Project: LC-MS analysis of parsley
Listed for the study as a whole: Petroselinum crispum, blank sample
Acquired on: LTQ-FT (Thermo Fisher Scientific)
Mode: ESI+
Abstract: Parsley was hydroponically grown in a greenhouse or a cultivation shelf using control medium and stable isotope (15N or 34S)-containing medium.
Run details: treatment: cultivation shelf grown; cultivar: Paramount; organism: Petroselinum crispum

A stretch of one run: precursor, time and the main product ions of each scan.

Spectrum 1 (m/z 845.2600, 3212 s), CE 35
271.282,37.1
519.311,40.0
635.604,27.6
636.679,22.6
647.451,23.0
668.449,42.6
698.539,37.3
791.148,34.0
800.612,37.3
812.352,31.1
815.176,24.5
820.961,31.3
826.090,97.1
827.211,100.0

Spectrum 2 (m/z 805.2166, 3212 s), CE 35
271.067,80.2
272.167,14.7
433.153,9.8
475.179,4.1
519.176,100.0
520.287,31.6
557.342,7.6
558.244,2.8

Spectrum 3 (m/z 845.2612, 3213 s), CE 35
271.186,66.9
465.416,43.2
519.229,100.0
665.457,60.4
697.347,44.2
715.328,42.9
742.638,51.0
797.245,53.4
800.143,51.7
801.428,79.3
814.812,58.9
823.988,48.4
826.383,73.8
827.344,90.5

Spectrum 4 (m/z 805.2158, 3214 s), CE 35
271.083,72.1
272.043,14.4
433.215,9.8
434.308,2.5
475.189,2.4
519.192,100.0
520.145,30.6
557.366,5.6
787.343,3.5
788.298,2.2

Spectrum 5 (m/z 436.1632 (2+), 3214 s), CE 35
307.556,10.2
308.186,26.4
320.179,6.7
362.871,45.5
363.782,10.9
371.833,100.0
372.800,7.9
398.860,29.1
414.345,27.0
417.377,8.8
427.463,21.1
564.257,25.7
565.329,6.1
566.276,5.2

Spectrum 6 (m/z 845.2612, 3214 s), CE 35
343.283,15.7
470.316,36.9
614.293,22.8
667.321,17.2
685.411,37.7
698.284,23.4
699.528,30.3
716.128,16.6
717.442,49.7
775.364,20.7
791.692,21.0
809.481,52.4
827.313,65.4
828.471,100.0

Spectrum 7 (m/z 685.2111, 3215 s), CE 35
355.045,18.9
378.312,24.9
417.374,13.7
490.989,13.0
538.159,18.5
555.117,25.7
556.178,19.9
564.486,16.5
611.094,14.9
622.485,33.0
623.423,37.3
641.330,15.6
666.316,23.4
667.392,100.0

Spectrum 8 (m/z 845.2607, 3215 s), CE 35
271.140,16.1
519.241,43.4
624.676,18.7
649.742,17.8
653.112,16.4
717.042,26.6
765.634,17.9
771.307,26.6
773.071,17.4
801.315,30.4
815.037,37.9
827.291,52.7
828.325,100.0
832.121,31.6

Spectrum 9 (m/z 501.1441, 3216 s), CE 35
162.958,13.3
302.935,10.3
320.795,25.5
325.015,12.3
339.032,33.7
364.146,7.0
415.307,6.2
427.816,12.3
457.339,100.0
469.518,6.6
470.652,7.1
473.329,10.2
483.017,82.8
484.170,7.6

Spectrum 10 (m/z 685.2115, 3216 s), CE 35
341.091,35.1
417.422,64.5
434.066,19.2
447.674,17.3
538.357,19.3
556.007,68.1
564.292,100.0
610.347,19.1
620.856,19.7
622.300,37.6
623.323,45.5
665.007,18.8
666.515,36.4
667.369,76.7

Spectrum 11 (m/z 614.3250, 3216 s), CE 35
437.488,12.3
449.270,20.1
467.345,57.3
485.404,26.9
491.572,12.7
539.354,12.6
541.281,13.1
549.052,21.0
563.349,15.6
569.440,29.6
578.138,12.6
595.354,75.1
596.328,100.0
605.843,12.3

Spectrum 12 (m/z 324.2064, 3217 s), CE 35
212.087,3.0
268.188,100.0
306.170,3.2

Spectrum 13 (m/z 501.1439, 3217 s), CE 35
145.047,8.0
162.920,31.2
285.178,9.1
303.061,16.2
321.032,44.2
325.113,28.1
337.365,6.3
339.133,54.3
427.441,12.5
439.254,6.7
455.468,7.4
457.436,72.1
482.466,51.2
483.161,100.0

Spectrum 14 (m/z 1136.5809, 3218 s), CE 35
606.218,57.2
715.957,72.9
730.540,54.6
774.542,54.2
971.795,86.3
1013.032,46.7
1044.313,54.2
1075.808,90.3
1118.221,100.0

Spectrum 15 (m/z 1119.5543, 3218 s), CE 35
564.593,25.7
807.519,76.7
852.705,36.0
943.548,58.8
957.971,81.7
958.904,27.4
972.556,41.5
1064.280,100.0
1101.624,50.3

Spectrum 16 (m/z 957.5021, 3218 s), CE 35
397.344,29.9
428.299,28.2
517.558,30.7
537.213,21.6
609.491,25.8
760.290,20.8
768.482,23.7
794.983,35.2
827.482,24.9
828.362,46.2
877.947,24.9
921.161,20.6
937.324,43.5
939.032,100.0

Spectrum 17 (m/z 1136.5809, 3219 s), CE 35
348.939,51.2
629.337,16.4
715.856,27.6
835.484,9.4
882.813,13.5
934.284,32.9
1005.791,100.0
1008.762,31.6
1029.005,80.1
1088.658,25.8

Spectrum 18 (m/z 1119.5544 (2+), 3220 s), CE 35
452.230,29.8
694.427,47.6
898.730,57.7
905.181,24.5
923.540,28.2
1101.339,100.0
1301.741,60.8
1507.425,21.6
1521.272,65.8

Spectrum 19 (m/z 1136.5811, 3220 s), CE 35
576.273,100.0
582.382,33.1
752.717,52.5
876.578,59.4
887.747,61.6
893.828,17.0
1017.734,11.5
1106.862,11.5
1110.910,62.6

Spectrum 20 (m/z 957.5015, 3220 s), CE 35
356.181,24.6
397.840,20.4
400.114,29.1
559.667,28.4
578.561,23.4
697.645,39.3
761.586,29.2
793.649,30.1
827.486,26.5
908.525,21.9
921.759,45.2
937.619,100.0
938.441,68.8
939.406,53.2

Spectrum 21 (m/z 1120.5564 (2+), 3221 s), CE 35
460.310,53.9
794.992,100.0
828.561,34.0
888.053,34.9
897.586,75.6
928.627,94.8
1022.495,97.8
1027.691,40.7
1045.825,53.3
1055.980,40.3
1079.495,40.3
1084.631,78.1
1090.585,56.8
1102.295,53.2

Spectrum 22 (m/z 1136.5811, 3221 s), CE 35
572.780,100.0
741.383,51.9
842.595,90.6
847.065,13.7
1034.404,70.1
1043.704,91.6
1101.414,92.8
1119.484,69.8

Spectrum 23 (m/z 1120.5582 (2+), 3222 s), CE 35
416.618,27.0
775.741,28.7
839.688,21.2
843.781,76.9
1102.529,100.0
1396.743,24.0
1460.588,74.8

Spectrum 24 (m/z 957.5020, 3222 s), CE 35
539.586,20.2
564.560,35.6
649.356,20.0
665.399,41.5
666.406,29.8
794.360,60.9
795.503,100.0
796.900,34.8
821.170,43.8
829.396,46.1
838.515,34.3
896.182,41.3
913.617,20.9
940.343,84.9

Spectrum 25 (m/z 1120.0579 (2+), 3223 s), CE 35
661.139,100.0
971.483,42.4
1056.281,79.8

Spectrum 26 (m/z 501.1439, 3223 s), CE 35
162.884,16.8
320.382,8.6
321.224,23.2
322.043,23.2
329.310,8.5
338.865,14.6
339.814,33.4
355.160,11.2
412.496,10.7
457.440,35.6
458.366,57.9
483.514,43.7
484.195,100.0
485.846,11.0

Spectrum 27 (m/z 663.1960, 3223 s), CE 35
468.766,15.8
470.357,12.9
479.403,10.7
488.174,12.0
515.314,25.9
516.342,12.3
533.503,12.3
587.367,12.2
588.298,16.4
603.084,27.2
618.992,100.0
619.671,52.1
641.464,10.8
645.538,45.1

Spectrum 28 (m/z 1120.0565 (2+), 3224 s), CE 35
657.240,43.6
990.475,100.0

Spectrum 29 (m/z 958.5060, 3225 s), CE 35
338.286,30.3
449.036,21.7
472.429,23.1
601.492,20.4
639.846,37.4
667.379,39.0
673.522,17.8
762.497,20.7
811.013,19.6
811.690,16.7
829.508,24.6
904.628,57.2
922.498,52.8
940.253,100.0

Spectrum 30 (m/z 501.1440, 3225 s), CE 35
163.069,15.5
321.705,29.2
326.210,15.1
329.320,14.4
338.948,28.3
340.052,37.2
415.132,17.9
447.968,17.0
456.228,14.0
457.399,72.6
458.405,18.2
483.537,66.1
484.276,100.0
487.156,14.2
